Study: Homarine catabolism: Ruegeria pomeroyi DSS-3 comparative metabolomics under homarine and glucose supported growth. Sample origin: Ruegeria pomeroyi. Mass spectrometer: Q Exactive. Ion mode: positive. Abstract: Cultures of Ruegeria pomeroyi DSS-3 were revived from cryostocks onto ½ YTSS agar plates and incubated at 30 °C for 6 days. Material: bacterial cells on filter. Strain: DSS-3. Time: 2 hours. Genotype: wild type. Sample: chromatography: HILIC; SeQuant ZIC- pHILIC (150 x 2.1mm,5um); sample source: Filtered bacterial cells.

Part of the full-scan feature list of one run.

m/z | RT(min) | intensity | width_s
62.0730 | 7.73 | 8.4e4 | 13
120.1021 | 7.73 | 7.3e4 | 16
166.0499 | 7.73 | 6.5e4 | 28
114.9869 | 7.73 | 4.9e4 | 18
199.1270 | 7.73 | 2.8e4 | 9
217.1074 | 7.73 | 1.9e4 | 6
60.0582 | 7.74 | 1.2e5 | 20
199.0378 | 7.74 | 8.8e4 | 35
274.2742 | 7.74 | 4.9e4 | 39
113.0002 | 7.74 | 4.9e4 | 13
124.1259 | 7.74 | 4.1e4 | 11
193.1587 | 7.74 | 2.7e4 | 6
197.1281 | 7.74 | 2.0e4 | 25
125.1096 | 7.76 | 4.2e4 | 10
610.6989 | 7.76 | 3.3e4 | 18
243.2068 | 7.76 | 2.9e4 | 25
117.1139 | 7.76 | 2.8e4 | 18
85.0515 | 7.76 | 2.8e4 | 13
105.0677 | 7.76 | 2.3e4 | 14
125.1070 | 7.77 | 8.2e4 | 13
120.0908 | 7.77 | 4.7e4 | 27
116.1073 | 7.77 | 3.4e4 | 11
148.1121 | 7.77 | 2.9e4 | 23
119.0836 | 7.79 | 4.6e4 | 20
508.7913 | 7.79 | 3.3e4 | 14
513.7466 | 7.79 | 3.2e4 | 19
162.1107 | 7.79 | 2.7e4 | 20
142.0863 | 7.79 | 2.5e4 | 15
148.0394 | 7.79 | 2.5e4 | 16
63.0809 | 7.79 | 2.4e4 | 10
198.1279 | 7.79 | 2.3e4 | 17
98.0969 | 7.79 | 2.3e4 | 11
180.1020 | 7.79 | 2.1e4 | 58
105.0452 | 7.80 | 5.7e4 | 32
123.7417 | 7.80 | 3.4e4 | 9
154.0445 | 7.80 | 3.1e4 | 31
310.8900 | 7.80 | 2.9e4 | 19
128.1071 | 7.80 | 2.5e4 | 14
142.1170 | 7.80 | 2.5e4 | 12
307.0439 | 7.80 | 1.8e4 | 10
123.8220 | 7.80 | 1.8e4 | 7
288.2897 | 7.80 | 1.8e4 | 63
124.4604 | 7.82 | 2.6e4 | 12
112.0761 | 7.82 | 2.3e4 | 27
275.1754 | 7.82 | 2.3e4 | 13
125.0964 | 7.82 | 2.1e4 | 9
126.1046 | 7.83 | 1.7e5 | 4
511.7492 | 7.83 | 3.6e4 | 16
184.0717 | 7.83 | 3.6e4 | 19
144.0656 | 7.83 | 2.1e4 | 38
170.1005 | 7.83 | 2.1e4 | 9
208.1161 | 7.85 | 1.9e5 | 22
191.0896 | 7.85 | 1.6e5 | 26
605.7436 | 7.85 | 4.2e4 | 14
158.1541 | 7.85 | 3.7e4 | 13
159.0918 | 7.85 | 3.5e4 | 15
145.1054 | 7.85 | 3.5e4 | 19
133.0722 | 7.85 | 2.7e4 | 10
317.8434 | 7.85 | 2.6e4 | 22
126.0915 | 7.85 | 2.5e4 | 24
103.9561 | 7.85 | 1.8e4 | 40
191.0849 | 7.87 | 7.7e4 | 16
269.0881 | 7.87 | 6.5e4 | 18
116.9849 | 7.87 | 5.2e4 | 21
141.0339 | 7.87 | 4.8e4 | 16
336.1402 | 7.87 | 4.2e4 | 29
185.1287 | 7.87 | 3.2e4 | 18
607.7421 | 7.87 | 2.8e4 | 17
608.7010 | 7.87 | 2.7e4 | 21
312.8879 | 7.87 | 2.7e4 | 23
612.6969 | 7.87 | 2.5e4 | 19
65.0268 | 7.87 | 1.6e4 | 44
84.0814 | 7.87 | 1.6e4 | 17
291.0699 | 7.88 | 5.0e4 | 14
268.1041 | 7.88 | 2.1e4 | 25
140.0108 | 7.88 | 2.0e4 | 25
504.7954 | 7.88 | 1.8e4 | 9
208.1334 | 7.90 | 5.1e4 | 20
152.0568 | 7.90 | 4.3e4 | 13
234.1854 | 7.90 | 3.1e4 | 37
603.7461 | 7.90 | 3.1e4 | 16
126.0664 | 7.91 | 2.0e5 | 4
109.0765 | 7.91 | 2.0e5 | 4
150.1027 | 7.91 | 1.8e5 | 5
125.0712 | 7.91 | 1.8e5 | 4
85.0767 | 7.91 | 1.7e5 | 4
115.0870 | 7.91 | 1.5e5 | 5
113.0714 | 7.91 | 1.5e5 | 4
127.0868 | 7.91 | 1.4e5 | 4
117.0663 | 7.91 | 1.3e5 | 5
220.1192 | 7.91 | 1.3e5 | 5
138.0663 | 7.91 | 1.2e5 | 4
114.0666 | 7.91 | 1.1e5 | 4
128.0820 | 7.91 | 1.1e5 | 4
206.1029 | 7.91 | 9.5e4 | 4
176.0928 | 7.91 | 9.0e4 | 4
195.1237 | 7.91 | 8.2e4 | 4
232.1195 | 7.91 | 7.8e4 | 4
108.0561 | 7.91 | 7.6e4 | 4
100.0511 | 7.91 | 7.5e4 | 4
